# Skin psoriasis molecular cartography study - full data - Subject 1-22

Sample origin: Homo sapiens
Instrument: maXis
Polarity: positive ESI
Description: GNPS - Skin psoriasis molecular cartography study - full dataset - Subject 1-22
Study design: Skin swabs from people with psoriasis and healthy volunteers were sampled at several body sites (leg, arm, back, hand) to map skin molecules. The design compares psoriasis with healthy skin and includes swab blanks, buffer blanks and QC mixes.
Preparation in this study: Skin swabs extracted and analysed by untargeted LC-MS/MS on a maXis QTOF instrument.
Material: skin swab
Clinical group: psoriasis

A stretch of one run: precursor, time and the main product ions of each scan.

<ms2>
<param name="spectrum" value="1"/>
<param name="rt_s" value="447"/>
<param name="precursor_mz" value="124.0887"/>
<Mz>83.0609 124.0864</Mz>
<abundance>4 100</abundance>
</ms2>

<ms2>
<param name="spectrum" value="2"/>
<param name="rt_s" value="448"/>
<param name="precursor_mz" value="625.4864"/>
<Mz>117.0885 177.1070 179.1084 179.1301 227.9263 248.9801 283.2553 291.9480 477.0036 477.9936 540.0040 622.0315 623.0386 625.4890</Mz>
<abundance>10 19 9 12 7 15 13 11 8 10 13 100 70 17</abundance>
</ms2>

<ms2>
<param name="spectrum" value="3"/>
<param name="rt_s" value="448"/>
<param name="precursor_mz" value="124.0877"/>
<Mz>107.0591 124.0869</Mz>
<abundance>5 100</abundance>
</ms2>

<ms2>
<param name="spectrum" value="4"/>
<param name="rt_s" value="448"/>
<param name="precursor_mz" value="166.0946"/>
<Mz>120.0771 124.0893 125.0739 149.0719 166.0974</Mz>
<abundance>17 21 35 9 100</abundance>
</ms2>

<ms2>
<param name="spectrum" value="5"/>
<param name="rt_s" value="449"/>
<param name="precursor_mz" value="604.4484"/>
<Mz>89.0609 97.0999 135.1144 195.0955 205.1390 207.1407 307.1845 320.1835 443.2840 461.3228 569.3448 601.2908 601.5038 604.4437</Mz>
<abundance>7 4 4 4 5 3 4 4 4 5 4 4 8 100</abundance>
</ms2>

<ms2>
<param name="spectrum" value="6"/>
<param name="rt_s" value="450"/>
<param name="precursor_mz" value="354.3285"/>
<Mz>95.0144 97.0440 100.0667 101.0405 117.0726 127.0960 131.0892 163.1114 313.2937 314.3002 331.3017 332.3096 333.3020 349.3120</Mz>
<abundance>17 7 7 15 22 7 10 8 35 11 100 46 8 14</abundance>
</ms2>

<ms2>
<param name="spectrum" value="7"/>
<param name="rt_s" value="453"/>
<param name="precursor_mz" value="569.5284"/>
<Mz>89.0565 169.1587 181.0813 197.0738 207.0918 221.1331 241.0287 317.2584 381.2922 423.2990 443.2722 453.3270 517.3299 569.5228</Mz>
<abundance>24 23 18 25 22 30 19 21 22 17 23 20 22 100</abundance>
</ms2>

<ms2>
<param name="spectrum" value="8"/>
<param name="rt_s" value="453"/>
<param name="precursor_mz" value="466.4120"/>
<Mz>95.0534 110.1062 126.0271 133.0836 157.0912 166.0659 177.1171 221.1478 235.1532 239.1510 255.2707 299.2560 449.3895 450.3910</Mz>
<abundance>6 6 5 15 5 8 7 5 5 17 5 5 100 25</abundance>
</ms2>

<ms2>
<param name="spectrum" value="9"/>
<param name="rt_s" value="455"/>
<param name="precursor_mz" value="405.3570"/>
<Mz>89.0603 133.0847 177.1172 195.1259 196.1337 197.1242 255.2680 299.2943 330.1381 357.0660 405.3531</Mz>
<abundance>17 24 27 63 9 11 11 14 3 6 100</abundance>
</ms2>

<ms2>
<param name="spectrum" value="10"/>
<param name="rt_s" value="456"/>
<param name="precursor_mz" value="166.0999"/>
<Mz>124.0903 166.0964</Mz>
<abundance>17 100</abundance>
</ms2>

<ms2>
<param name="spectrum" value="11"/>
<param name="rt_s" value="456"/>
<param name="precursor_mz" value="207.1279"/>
<Mz>165.1111 166.0957</Mz>
<abundance>100 87</abundance>
</ms2>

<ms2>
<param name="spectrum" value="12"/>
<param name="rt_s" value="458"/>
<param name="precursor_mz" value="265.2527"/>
<Mz>95.0846 98.1000 99.0780 137.1319 163.1554 265.2562</Mz>
<abundance>16 9 18 7 13 100</abundance>
</ms2>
